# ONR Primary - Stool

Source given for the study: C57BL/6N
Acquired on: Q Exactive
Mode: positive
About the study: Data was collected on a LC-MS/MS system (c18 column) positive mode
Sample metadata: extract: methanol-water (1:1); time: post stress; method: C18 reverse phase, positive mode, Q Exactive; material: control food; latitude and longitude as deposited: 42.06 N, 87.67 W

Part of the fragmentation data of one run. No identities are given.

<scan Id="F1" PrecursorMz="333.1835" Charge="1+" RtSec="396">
<mz>56.9652 57.0703 67.0546 69.0702 79.0543 81.0700 93.0696 95.0856 105.0700 107.0848 109.8671 117.0699 123.1168 140.8609 161.1325 269.1059 269.1412 289.1791 315.2312</mz>
<rel_int>6430 4612 6520 5085 5899 6460 7777 7391 5383 7842 4019 4362 5568 4144 4917 8092 10000 9304 6750</rel_int>
</scan>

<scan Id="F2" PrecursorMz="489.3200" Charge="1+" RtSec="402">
<mz>63.0573 67.0544 69.0699 81.0701 85.0647 95.0856 107.0856 129.0412 133.1010 424.1064 489.3179</mz>
<rel_int>273 363 316 469 298 416 526 374 438 346 10000</rel_int>
</scan>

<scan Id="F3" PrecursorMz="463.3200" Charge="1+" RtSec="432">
<mz>55.0795 79.0540 242.8357 342.7581 463.3184</mz>
<rel_int>224 344 309 321 10000</rel_int>
</scan>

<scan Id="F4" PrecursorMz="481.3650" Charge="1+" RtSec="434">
<mz>67.0543 86.0961 97.1008 107.0853 481.3678</mz>
<rel_int>963 759 584 486 10000</rel_int>
</scan>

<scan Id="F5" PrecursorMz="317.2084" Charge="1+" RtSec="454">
<mz>153.9647 205.0493 271.2093 317.2090</mz>
<rel_int>583 2115 608 10000</rel_int>
</scan>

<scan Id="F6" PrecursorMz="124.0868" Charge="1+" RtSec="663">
<mz>84.0446 124.0869</mz>
<rel_int>1105 10000</rel_int>
</scan>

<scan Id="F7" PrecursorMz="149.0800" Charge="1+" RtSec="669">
<mz>53.0242 56.0497 62.8989 108.0550 122.0707 127.9690 149.0817</mz>
<rel_int>291 349 331 546 339 393 10000</rel_int>
</scan>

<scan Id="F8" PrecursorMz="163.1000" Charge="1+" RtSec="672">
<mz>57.9585 122.0713 123.0787 140.0816 163.0979</mz>
<rel_int>301 3005 423 477 10000</rel_int>
</scan>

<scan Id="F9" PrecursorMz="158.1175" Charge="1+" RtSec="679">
<mz>102.0915 158.1173</mz>
<rel_int>344 10000</rel_int>
</scan>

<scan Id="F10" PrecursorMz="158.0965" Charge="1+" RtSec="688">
<mz>90.9766 102.0911 115.9641 117.9592 158.0966</mz>
<rel_int>346 1358 273 297 10000</rel_int>
</scan>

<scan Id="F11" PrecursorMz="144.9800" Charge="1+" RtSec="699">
<mz>62.9294 103.9555 121.9661 144.9820</mz>
<rel_int>2019 871 10000 580</rel_int>
</scan>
